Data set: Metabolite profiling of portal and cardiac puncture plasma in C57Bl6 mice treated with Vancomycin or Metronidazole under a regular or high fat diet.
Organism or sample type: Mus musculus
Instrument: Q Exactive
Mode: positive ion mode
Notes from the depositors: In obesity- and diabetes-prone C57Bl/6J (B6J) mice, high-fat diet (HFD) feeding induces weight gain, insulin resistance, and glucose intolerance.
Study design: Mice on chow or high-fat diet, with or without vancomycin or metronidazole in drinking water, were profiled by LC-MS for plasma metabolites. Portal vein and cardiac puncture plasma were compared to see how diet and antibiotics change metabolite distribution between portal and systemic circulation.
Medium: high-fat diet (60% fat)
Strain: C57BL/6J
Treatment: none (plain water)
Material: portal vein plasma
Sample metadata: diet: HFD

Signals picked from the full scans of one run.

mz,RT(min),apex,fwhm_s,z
199.143,3.37,8.8e5,15,1
125.090,3.38,2.5e5,12,-
652.149,3.39,1.8e6,9,1
684.138,3.39,5.0e5,7,1
700.132,3.39,4.8e5,7,1
114.091,3.39,3.3e5,105,1
648.161,3.39,2.2e5,8,-
668.143,3.39,2.0e6,11,1
685.168,3.39,1.2e6,13,-
631.157,3.39,4.6e5,10,-
74.351,3.39,4.0e5,2,-
687.166,3.39,3.9e5,12,1
697.205,3.39,3.9e5,14,1
654.126,3.39,3.8e5,6,1
774.213,3.39,3.7e5,8,1
651.138,3.39,2.8e5,15,-
674.129,3.39,2.3e5,13,-
74.463,3.39,1.5e5,8,-
790.208,3.39,1.4e5,6,-
667.135,3.40,1.7e6,13,-
667.179,3.40,6.6e5,9,1
74.060,3.40,2.2e5,14,-
165.111,3.41,4.8e5,17,-
116.045,3.42,5.2e5,3,-
669.130,3.42,3.9e5,10,-
74.351,3.42,3.1e5,3,-
116.045,3.46,9.2e5,3,-
666.126,3.47,3.9e5,12,-
702.103,3.47,2.7e5,7,-
704.099,3.47,1.7e5,7,-
686.108,3.48,2.0e5,7,-
299.977,3.48,1.6e5,14,-
688.106,3.48,1.6e5,7,1
703.134,3.49,7.0e5,7,1
650.132,3.49,5.3e5,7,-
701.095,3.49,2.1e5,6,-
211.188,3.53,8.6e5,15,-
208.063,3.53,5.9e5,10,-
231.071,3.53,5.5e5,16,-
144.981,3.54,4.4e5,1,-
188.066,3.54,3.5e5,15,-
146.979,3.54,2.2e5,1,-
281.194,3.54,1.8e5,20,-
132.065,3.55,2.1e5,14,-
114.054,3.56,2.6e5,14,-
121.068,3.58,1.4e5,13,-
116.045,3.62,1.9e6,14,-
115.050,3.62,5.6e5,10,-
157.071,3.62,1.6e5,16,-
181.032,3.62,3.3e5,12,-
131.056,3.63,2.3e5,12,-
211.070,3.64,2.1e5,15,-
144.981,3.65,2.6e5,1,-
218.137,3.66,2.0e5,13,1
123.050,3.66,2.3e5,4,-
115.050,3.67,5.7e5,2,-
242.030,3.67,2.6e5,11,-
744.152,3.67,1.8e5,6,-
124.058,3.68,2.0e6,2,-
162.021,3.69,3.9e5,12,-
135.101,3.69,2.9e5,82,-
216.122,3.69,1.9e5,13,-
247.091,3.70,1.0e6,17,1
726.141,3.70,4.6e5,11,1
241.038,3.70,2.0e5,11,-
115.050,3.70,6.1e5,6,1
226.142,3.70,3.2e5,13,-
222.024,3.70,3.1e5,11,-
134.026,3.70,8.5e5,11,1
124.052,3.70,2.7e5,11,-
224.040,3.72,4.6e5,11,-
147.076,3.72,5.1e5,13,1
256.029,3.72,2.4e5,13,-
313.089,3.72,2.2e5,9,-
193.087,3.73,2.5e5,8,-
314.085,3.74,3.8e5,9,1
123.050,3.74,2.7e5,5,-
742.136,3.74,2.3e5,11,1
130.049,3.74,1.0e6,14,-
129.065,3.74,4.8e5,13,-
250.986,3.74,3.3e5,53,-
210.113,3.74,3.0e5,8,-
199.107,3.74,2.0e5,13,-
393.163,3.74,1.4e5,16,-
124.058,3.75,2.4e6,6,-
123.059,3.75,2.9e5,11,1
185.127,3.75,2.8e5,11,1
123.050,3.75,2.4e5,6,-
263.104,3.75,1.9e5,12,-
123.051,3.77,2.1e5,3,-
275.104,3.77,1.6e5,16,-
238.142,3.77,1.4e5,11,-
162.075,3.80,1.7e5,15,-
173.077,3.81,1.8e5,14,-
132.065,3.81,2.2e5,11,-
303.124,3.81,2.2e5,16,-
302.121,3.83,1.5e6,16,-
168.122,3.83,8.6e5,11,-
209.137,3.83,8.0e5,15,-
133.085,3.83,2.5e5,20,1
